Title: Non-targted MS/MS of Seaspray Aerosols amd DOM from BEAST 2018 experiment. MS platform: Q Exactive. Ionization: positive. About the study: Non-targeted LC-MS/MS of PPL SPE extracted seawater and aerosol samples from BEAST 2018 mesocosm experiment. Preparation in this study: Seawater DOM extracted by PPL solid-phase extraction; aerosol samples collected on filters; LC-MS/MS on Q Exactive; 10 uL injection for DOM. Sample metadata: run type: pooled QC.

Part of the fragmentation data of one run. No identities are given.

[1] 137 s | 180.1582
{84.9590(1%);97.9907(100%);100.8739(1%);111.0175(1%);113.9630(2%);116.0012(81%);131.9736(2%);134.0115(14%);139.0168(6%);156.9749(1%)}

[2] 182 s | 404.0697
{84.9595(3%);208.0376(18%);226.0487(13%);317.0385(5%);335.0464(25%);353.0567(78%);362.9937(3%);363.0411(100%);371.0671(97%);376.0732(4%);381.0514(36%);394.0847(6%);399.0618(3%);404.0690(5%)}

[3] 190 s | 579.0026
{91.8676(11%);301.0715(100%);308.9851(24%);344.9985(16%);363.0062(8%);390.0808(7%);578.9987(9%)}

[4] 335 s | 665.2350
{308.0884(1%);334.1008(3%);336.1182(100%);352.0930(24%);352.1125(23%)}

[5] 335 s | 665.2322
{308.0848(2%);334.1019(4%);336.1183(100%);337.1219(1%);352.0931(19%);352.1135(22%)}

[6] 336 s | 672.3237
{76.9469(2%);91.8646(2%);173.8427(1%);202.0421(2%);236.9230(1%);268.0951(100%);286.1054(44%);314.1368(43%);505.8025(2%);531.5521(2%);550.7469(2%);653.2274(2%)}

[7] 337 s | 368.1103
{137.1083(2%);174.9390(2%);295.0794(9%);308.0873(4%);310.0678(2%);322.1023(26%);323.1107(100%);341.9747(2%);350.0990(24%);350.1392(4%);355.1009(7%);368.1081(55%)}

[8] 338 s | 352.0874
{159.0643(22%);170.2104(11%);323.9837(13%);324.0815(13%);334.1028(100%)}

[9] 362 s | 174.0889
{92.0363(30%);96.0311(3%);106.0520(6%);111.0544(8%);132.0550(5%);132.9637(2%);132.9864(2%);133.0625(60%);134.0705(2%);136.0494(2%);147.0781(6%);150.9743(23%);165.0073(3%);174.0889(100%)}

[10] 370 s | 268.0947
{89.0591(2%);90.9760(94%);95.0845(1%);129.9868(2%);158.9629(28%);162.9908(2%);184.1110(5%);195.1209(3%);200.0229(1%);212.1056(11%);226.9507(2%);227.0338(3%);227.1039(1%);268.0949(100%)}

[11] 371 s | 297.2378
{90.9760(11%);91.8666(5%);92.9803(6%);95.0852(6%);110.9762(4%);161.0177(13%);256.2611(25%);297.2377(100%)}

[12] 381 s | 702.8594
{90.9760(37%);158.9631(47%);226.9501(100%);294.9372(6%);362.9238(22%);420.2141(1%);430.9114(6%);459.0861(1%);533.6777(1%)}
